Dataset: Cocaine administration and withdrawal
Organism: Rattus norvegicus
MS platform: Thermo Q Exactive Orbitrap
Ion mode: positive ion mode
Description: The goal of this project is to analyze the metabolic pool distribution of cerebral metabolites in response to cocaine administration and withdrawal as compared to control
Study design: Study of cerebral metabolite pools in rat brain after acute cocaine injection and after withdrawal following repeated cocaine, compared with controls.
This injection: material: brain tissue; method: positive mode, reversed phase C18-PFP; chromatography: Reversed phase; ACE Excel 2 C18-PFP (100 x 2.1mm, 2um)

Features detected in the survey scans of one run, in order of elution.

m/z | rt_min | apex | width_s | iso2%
167.4 | 2.58 | 1.7e5 | 2 | -
261.2 | 2.59 | 2.7e5 | 2 | -
185.1 | 2.59 | 6.8e6 | 2 | -
368.8 | 2.59 | 3.3e6 | 2 | 3
202.0 | 2.59 | 1.1e6 | 2 | -
385.6 | 2.59 | 4.7e5 | 2 | 5
592.2 | 2.59 | 2.5e5 | 3 | -
390.9 | 2.59 | 2.2e5 | 2 | 23
207.1 | 2.59 | 1.7e5 | 2 | -
606.0 | 2.59 | 1.4e5 | 2 | -
201.3 | 2.60 | 2.7e5 | 3 | -
531.6 | 2.60 | 2.0e5 | 4 | -
399.0 | 2.60 | 1.3e5 | 3 | -
523.9 | 2.61 | 1.3e5 | 4 | -
401.8 | 2.62 | 3.4e5 | 3 | -
415.7 | 2.64 | 3.0e6 | 2 | 3
357.0 | 2.64 | 1.7e6 | 2 | 3
414.0 | 2.64 | 4.6e5 | 2 | -
831.0 | 2.64 | 2.3e5 | 2 | 17
566.9 | 2.64 | 1.6e5 | 3 | -
569.0 | 2.65 | 1.8e5 | 2 | -
235.2 | 2.66 | 4.8e5 | 2 | -
344.2 | 2.66 | 4.4e5 | 2 | -
529.7 | 2.66 | 1.3e5 | 2 | -
190.1 | 2.68 | 3.8e5 | 4 | -
627.8 | 2.68 | 1.5e5 | 3 | -
195.9 | 2.68 | 1.4e5 | 7 | -
564.0 | 2.69 | 1.4e5 | 2 | -
302.3 | 2.70 | 2.4e5 | 2 | -
166.1 | 2.70 | 1.7e5 | 3 | -
598.0 | 2.70 | 1.4e5 | 2 | -
251.1 | 2.70 | 1.3e5 | 2 | -
267.9 | 2.71 | 1.5e5 | 2 | -
449.8 | 2.72 | 1.8e5 | 2 | -
200.1 | 2.73 | 4.4e7 | 2 | -
202.1 | 2.73 | 1.4e7 | 2 | 1
362.0 | 2.73 | 3.5e6 | 3 | -
364.1 | 2.73 | 1.2e6 | 2 | 4
398.7 | 2.73 | 1.1e6 | 2 | -
699.0 | 2.73 | 4.7e5 | 4 | 8
559.5 | 2.73 | 3.8e5 | 3 | -
931.6 | 2.73 | 2.1e5 | 4 | -
398.0 | 2.73 | 2.0e5 | 2 | -
401.0 | 2.74 | 6.2e5 | 3 | 20
350.9 | 2.74 | 1.3e5 | 2 | -
525.5 | 2.75 | 1.0e6 | 2 | -
874.9 | 2.75 | 9.5e5 | 3 | -
875.5 | 2.75 | 6.9e5 | 2 | 2
716.2 | 2.75 | 1.9e5 | 1 | -
656.6 | 2.76 | 3.0e6 | 2 | -
495.7 | 2.77 | 2.8e5 | 2 | -
166.1 | 2.77 | 2.5e5 | 8 | -
660.6 | 2.78 | 1.7e5 | 2 | -
539.1 | 2.79 | 5.8e5 | 2 | 6
245.1 | 2.79 | 2.9e5 | 2 | 7
740.3 | 2.80 | 3.6e5 | 3 | -
592.2 | 2.80 | 4.8e5 | 2 | -
652.1 | 2.80 | 1.3e5 | 8 | -
970.3 | 2.81 | 7.8e5 | 3 | -
739.8 | 2.81 | 4.5e5 | 3 | -
655.7 | 2.82 | 4.9e5 | 2 | -
808.7 | 2.82 | 4.7e5 | 3 | -
149.1 | 2.82 | 1.4e5 | 8 | -
591.9 | 2.82 | 1.4e5 | 1 | -
492.2 | 2.82 | 4.5e5 | 3 | -
388.2 | 2.82 | 4.5e5 | 2 | -
648.1 | 2.82 | 2.2e5 | 3 | -
486.4 | 2.82 | 1.4e5 | 3 | -
970.0 | 2.83 | 7.3e5 | 3 | -
698.4 | 2.83 | 1.9e5 | 2 | -
605.4 | 2.84 | 1.4e5 | 4 | -
510.0 | 2.84 | 6.1e5 | 2 | -
532.6 | 2.84 | 1.5e5 | 4 | -
679.2 | 2.84 | 1.3e5 | 4 | -
651.4 | 2.85 | 1.4e5 | 4 | -
377.2 | 2.87 | 4.1e6 | 2 | 3
674.7 | 2.88 | 2.5e5 | 5 | -
546.9 | 2.88 | 1.4e5 | 3 | 13
506.5 | 2.88 | 8.6e5 | 2 | -
592.5 | 2.88 | 4.8e5 | 2 | -
570.7 | 2.88 | 2.2e5 | 2 | -
675.4 | 2.88 | 2.1e5 | 3 | -
789.5 | 2.88 | 1.8e5 | 2 | 8
793.3 | 2.89 | 6.1e5 | 3 | -
634.8 | 2.89 | 4.8e5 | 2 | -
667.1 | 2.89 | 1.9e5 | 2 | -
236.1 | 2.89 | 1.4e5 | 2 | -
529.1 | 2.89 | 1.3e5 | 2 | -
972.9 | 2.90 | 3.0e5 | 4 | -
811.0 | 2.90 | 3.0e5 | 3 | -
624.4 | 2.90 | 2.0e5 | 3 | -
973.5 | 2.90 | 1.8e5 | 3 | -
818.5 | 2.92 | 2.5e6 | 2 | -
655.1 | 2.92 | 2.0e6 | 2 | -
546.0 | 2.92 | 3.8e5 | 3 | -
642.0 | 2.93 | 5.2e5 | 3 | -
513.9 | 2.93 | 2.5e5 | 2 | -
567.2 | 2.93 | 2.5e5 | 2 | -
855.6 | 2.93 | 4.6e5 | 2 | -
375.2 | 2.93 | 1.3e5 | 2 | -
244.1 | 2.94 | 1.1e7 | 2 | -
246.1 | 2.94 | 1.0e7 | 2 | 1
488.6 | 2.94 | 3.0e5 | 2 | -
486.7 | 2.94 | 1.7e5 | 2 | -
490.8 | 2.94 | 1.5e5 | 2 | -
755.7 | 2.94 | 1.5e5 | 4 | -
877.6 | 2.95 | 1.1e6 | 3 | -
855.2 | 2.95 | 1.8e5 | 4 | -
439.9 | 2.95 | 1.7e5 | 2 | -
440.9 | 2.95 | 1.4e5 | 2 | -
877.9 | 2.95 | 6.0e5 | 3 | -
702.0 | 2.95 | 4.6e5 | 2 | -
877.1 | 2.95 | 4.1e5 | 3 | -
197.1 | 2.95 | 2.5e5 | 2 | -
585.5 | 2.95 | 2.0e5 | 2 | -
648.1 | 2.95 | 1.5e5 | 3 | -
702.4 | 2.96 | 8.9e5 | 2 | 4
196.0 | 2.96 | 3.5e5 | 2 | -
647.6 | 2.96 | 2.3e5 | 3 | -
740.3 | 2.96 | 1.6e5 | 1 | -
432.2 | 2.96 | 3.8e5 | 2 | -
598.9 | 2.96 | 1.6e5 | 2 | -
612.6 | 2.96 | 1.4e5 | 3 | -
647.3 | 2.96 | 1.3e5 | 2 | -
599.6 | 2.97 | 2.9e6 | 3 | -
479.8 | 2.97 | 4.3e5 | 3 | 7
638.6 | 2.98 | 9.3e5 | 2 | -
851.0 | 2.98 | 3.7e5 | 2 | -
511.1 | 2.98 | 3.7e5 | 2 | -
910.2 | 2.99 | 1.8e5 | 4 | -
682.9 | 2.99 | 5.7e5 | 4 | -
632.8 | 2.99 | 2.2e5 | 2 | -
708.7 | 3.00 | 3.1e5 | 2 | -
546.5 | 3.00 | 2.8e5 | 2 | -
531.9 | 3.00 | 2.3e5 | 2 | -
477.0 | 3.01 | 6.0e5 | 3 | -
352.3 | 3.01 | 1.8e5 | 2 | -
794.4 | 3.01 | 1.9e6 | 2 | -
595.4 | 3.01 | 6.4e5 | 3 | -
596.1 | 3.02 | 3.5e6 | 3 | -
590.2 | 3.02 | 2.9e5 | 2 | -
786.4 | 3.03 | 3.0e5 | 4 | -
678.9 | 3.03 | 2.8e5 | 1 | -
214.1 | 3.03 | 2.2e5 | 2 | -
743.7 | 3.03 | 2.1e5 | 3 | -
793.4 | 3.03 | 1.6e5 | 3 | -
95.6 | 3.03 | 1.8e5 | 7 | -
679.4 | 3.04 | 9.2e5 | 3 | -
237.1 | 3.04 | 4.5e5 | 2 | 9
558.1 | 3.04 | 3.4e5 | 3 | -
543.8 | 3.04 | 3.0e5 | 2 | -
905.3 | 3.04 | 2.9e5 | 4 | -
754.4 | 3.04 | 1.8e5 | 4 | -
905.7 | 3.05 | 2.2e5 | 4 | -
673.4 | 3.05 | 1.4e5 | 4 | 17
713.9 | 3.05 | 4.7e5 | 2 | 5
959.0 | 3.05 | 3.0e5 | 2 | -
767.5 | 3.06 | 6.0e5 | 2 | -
616.9 | 3.06 | 2.8e5 | 2 | -
639.8 | 3.06 | 2.8e5 | 2 | -
771.0 | 3.07 | 1.7e6 | 3 | -
589.1 | 3.08 | 1.8e5 | 2 | -
591.7 | 3.08 | 1.7e5 | 4 | -
981.0 | 3.08 | 1.4e5 | 2 | -
736.3 | 3.09 | 5.0e5 | 2 | -
476.3 | 3.09 | 3.9e5 | 2 | -
609.4 | 3.10 | 6.1e5 | 2 | -
651.1 | 3.10 | 2.1e5 | 3 | -
761.5 | 3.11 | 1.3e6 | 2 | -
813.6 | 3.11 | 6.8e5 | 2 | -
732.8 | 3.12 | 6.0e5 | 2 | -
586.4 | 3.12 | 2.7e5 | 2 | -
976.2 | 3.12 | 1.7e5 | 2 | 8
585.7 | 3.12 | 1.4e5 | 3 | -
376.1 | 3.13 | 2.3e5 | 3 | -
662.5 | 3.13 | 2.7e5 | 2 | -
160.2 | 3.13 | 2.4e5 | 2 | -
810.6 | 3.13 | 1.6e5 | 3 | -
758.0 | 3.14 | 1.3e6 | 3 | -
267.1 | 3.14 | 1.2e6 | 2 | 6
139.2 | 3.14 | 6.7e5 | 2 | -
606.6 | 3.14 | 6.4e5 | 3 | -
824.1 | 3.14 | 6.2e5 | 2 | -
283.9 | 3.14 | 1.6e5 | 2 | 15
380.1 | 3.14 | 1.6e5 | 1 | -
234.1 | 3.15 | 2.4e6 | 2 | 2
217.1 | 3.15 | 1.4e6 | 2 | -
811.0 | 3.15 | 3.4e5 | 2 | -
239.1 | 3.15 | 1.8e5 | 2 | -
752.1 | 3.15 | 1.5e5 | 3 | -
96.0 | 3.17 | 2.8e5 | 4 | -
719.9 | 3.17 | 1.4e5 | 3 | -
520.3 | 3.20 | 3.6e5 | 2 | 7
902.2 | 3.21 | 2.5e5 | 3 | -
601.7 | 3.21 | 1.3e5 | 3 | -
721.8 | 3.22 | 3.0e5 | 3 | -
118.2 | 3.22 | 2.3e5 | 106 | -
236.1 | 3.23 | 3.6e5 | 2 | -
719.1 | 3.24 | 4.6e5 | 2 | -
898.5 | 3.24 | 4.4e5 | 2 | -
